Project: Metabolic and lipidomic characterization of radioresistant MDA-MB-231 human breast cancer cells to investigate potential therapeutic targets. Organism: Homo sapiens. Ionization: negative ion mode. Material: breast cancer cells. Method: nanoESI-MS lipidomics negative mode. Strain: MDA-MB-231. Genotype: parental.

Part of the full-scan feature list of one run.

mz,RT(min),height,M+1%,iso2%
836.6,1.74,3.7e3,-,-
587.5,1.74,3.5e3,-,-
606.3,1.74,3.1e3,-,-
831.1,1.74,2.4e3,-,-
1085.6,1.74,2.1e3,-,-
757.4,1.74,2.1e3,-,-
834.4,1.74,3.9e3,-,-
576.0,1.74,3.5e3,-,-
581.0,1.74,2.7e3,-,-
792.4,1.74,2.6e3,69,-
1041.7,1.74,2.3e3,-,-
778.4,1.74,2.3e3,-,-
1069.7,1.74,2.3e3,-,-
590.0,1.75,4.3e3,-,-
888.5,1.75,3.4e3,-,-
592.2,1.75,5.3e3,-,-
561.5,1.75,5.1e3,-,-
613.2,1.75,4.3e3,-,-
1066.9,1.75,3.4e3,-,-
623.2,1.75,2.5e3,-,-
648.2,1.75,2.3e3,-,-
1037.2,1.75,2.2e3,-,-
751.5,1.75,2.1e3,-,-
774.8,1.75,2.6e3,-,-
773.8,1.75,2.4e3,-,-
844.3,1.75,2.2e3,-,-
534.5,1.75,4.6e3,-,-
831.7,1.75,4.1e3,-,-
809.8,1.75,4.0e3,-,-
861.5,1.75,3.9e3,-,-
551.1,1.75,3.2e3,-,-
1068.5,1.75,2.6e3,-,-
621.9,1.75,2.5e3,-,-
553.1,1.75,2.4e3,-,-
633.8,1.75,2.2e3,-,-
789.0,1.76,4.7e3,-,-
593.2,1.76,3.9e3,-,-
507.0,1.76,2.5e3,-,-
1014.3,1.76,2.4e3,-,-
722.6,1.76,2.4e3,-,-
533.1,1.76,2.4e3,-,-
615.6,1.76,4.4e3,-,-
510.8,1.76,4.0e3,-,-
631.8,1.76,3.2e3,-,-
597.2,1.76,3.6e3,-,-
550.2,1.76,3.3e3,-,-
579.2,1.76,3.1e3,-,-
746.6,1.76,3.1e3,-,-
512.3,1.76,2.9e3,-,-
842.4,1.76,2.4e3,-,-
638.1,1.76,2.3e3,-,-
811.2,1.76,2.1e3,-,-
778.7,1.76,2.1e3,-,-
889.4,1.76,3.4e3,-,-
1065.3,1.76,2.8e3,-,-
558.2,1.76,2.7e3,-,-
887.2,1.76,2.6e3,-,-
601.0,1.76,2.3e3,-,-
766.5,1.76,2.1e3,-,-
591.2,1.76,3.7e3,-,-
1040.7,1.76,3.2e3,-,-
749.5,1.76,2.4e3,-,-
718.6,1.77,5.3e3,-,-
583.2,1.77,4.6e3,-,-
607.7,1.77,3.5e3,-,-
835.2,1.77,3.4e3,-,-
1062.9,1.77,2.8e3,-,-
616.6,1.77,2.7e3,-,-
631.0,1.77,2.4e3,-,-
830.4,1.77,2.2e3,-,-
616.2,1.77,5.1e3,-,-
566.5,1.77,4.8e3,-,-
758.4,1.77,4.5e3,-,-
806.6,1.77,3.8e3,-,-
581.4,1.77,2.9e3,-,-
633.8,1.77,2.9e3,-,-
1067.8,1.77,2.9e3,-,-
911.6,1.77,2.8e3,-,-
820.4,1.77,2.3e3,-,-
511.2,1.77,4.9e3,-,-
600.3,1.77,3.3e3,-,-
750.6,1.77,2.7e3,64,-
591.4,1.77,2.7e3,-,-
549.7,1.77,2.7e3,-,-
883.5,1.77,2.6e3,-,-
509.1,1.77,5.3e3,-,-
612.1,1.77,4.9e3,-,-
719.6,1.77,4.9e3,-,-
818.4,1.77,4.8e3,56,-
581.1,1.77,3.9e3,-,-
567.3,1.77,3.8e3,-,-
538.4,1.77,3.7e3,-,-
549.1,1.77,3.0e3,-,-
889.6,1.77,3.0e3,-,-
774.5,1.77,2.6e3,-,-
804.4,1.77,2.6e3,-,-
791.4,1.77,2.6e3,-,-
551.6,1.77,2.3e3,-,-
766.6,1.77,2.3e3,-,-
718.4,1.77,4.2e3,-,-
552.2,1.77,3.9e3,-,-
614.2,1.77,3.5e3,-,-
806.8,1.77,3.5e3,-,-
551.3,1.77,3.3e3,-,-
1038.5,1.77,2.8e3,-,-
599.6,1.77,2.7e3,-,-
1066.2,1.77,2.6e3,-,-
812.4,1.77,2.6e3,-,-
776.5,1.77,2.6e3,-,-
846.5,1.77,2.4e3,-,-
1068.8,1.77,2.4e3,-,-
596.5,1.78,4.8e3,-,-
588.0,1.78,4.4e3,-,-
550.2,1.78,4.0e3,-,-
607.8,1.78,3.2e3,-,-
632.2,1.78,3.0e3,-,-
1012.5,1.78,2.9e3,-,-
599.2,1.78,2.9e3,-,-
552.5,1.78,2.8e3,-,-
619.1,1.78,2.4e3,-,-
859.6,1.78,2.4e3,-,-
539.2,1.78,4.9e3,-,-
885.2,1.78,3.9e3,-,-
805.5,1.78,3.6e3,-,-
556.7,1.78,3.3e3,-,-
639.9,1.78,3.1e3,-,-
642.0,1.78,3.0e3,-,-
1014.5,1.78,2.7e3,-,-
744.6,1.78,2.3e3,-,-
845.4,1.78,2.1e3,-,-
534.1,1.78,3.3e3,-,-
540.1,1.78,3.2e3,44,-
539.8,1.78,2.2e3,-,-
747.8,1.78,5.0e3,-,-
862.6,1.78,3.1e3,-,-
746.5,1.78,2.6e3,-,-
623.3,1.78,2.4e3,-,-
548.3,1.78,2.3e3,-,-
1063.9,1.78,2.2e3,-,-
716.6,1.78,2.1e3,-,-
1041.6,1.78,2.1e3,-,-
583.6,1.79,4.3e3,-,-
580.4,1.79,4.2e3,-,-
510.2,1.79,2.9e3,-,-
1043.7,1.79,2.7e3,-,-
634.2,1.79,2.5e3,-,-
590.5,1.79,2.5e3,-,-
835.5,1.79,5.3e3,-,-
834.4,1.79,3.6e3,-,-
626.1,1.79,3.3e3,-,-
762.2,1.79,3.3e3,-,-
1064.6,1.79,2.9e3,-,-
813.5,1.79,2.2e3,-,-
790.4,1.79,4.6e3,-,-
509.4,1.79,3.7e3,-,-
593.2,1.79,3.5e3,-,-
776.5,1.79,2.7e3,-,-
835.0,1.79,2.5e3,-,-
628.3,1.79,2.2e3,-,-
609.2,1.79,5.2e3,-,-
569.2,1.79,3.3e3,-,-
558.1,1.79,3.1e3,-,-
622.1,1.79,2.9e3,-,-
749.6,1.79,2.5e3,-,-
540.4,1.79,2.3e3,-,-
759.4,1.79,4.6e3,-,-
1064.1,1.79,2.6e3,-,-
804.6,1.79,2.4e3,-,-
719.8,1.79,2.4e3,-,-
816.8,1.79,2.3e3,-,-
830.4,1.79,2.3e3,-,-
507.1,1.79,2.2e3,-,-
606.9,1.80,4.7e3,-,-
789.6,1.80,4.6e3,-,-
809.0,1.80,4.5e3,-,-
617.0,1.80,3.8e3,-,-
831.5,1.80,3.3e3,74,-
639.9,1.80,3.3e3,-,-
552.0,1.80,3.2e3,-,-
1065.9,1.80,2.9e3,-,-
1069.8,1.80,2.6e3,-,-
1038.6,1.80,2.4e3,-,-
507.2,1.80,2.2e3,-,-
637.8,1.80,2.2e3,-,-
764.5,1.80,2.2e3,-,-
760.9,1.80,5.4e3,-,-
561.3,1.80,4.7e3,-,-
609.5,1.80,4.3e3,-,-
861.6,1.80,4.1e3,-,-
864.6,1.80,3.6e3,-,-
805.4,1.80,2.7e3,-,-
606.4,1.80,3.6e3,-,-
762.5,1.80,2.9e3,-,-
1039.0,1.80,2.5e3,-,-
624.1,1.80,2.4e3,-,-
548.0,1.80,2.3e3,-,-
644.1,1.80,2.2e3,65,-
1069.4,1.80,2.2e3,-,-
1037.5,1.80,2.1e3,-,-
576.1,1.80,4.3e3,-,-
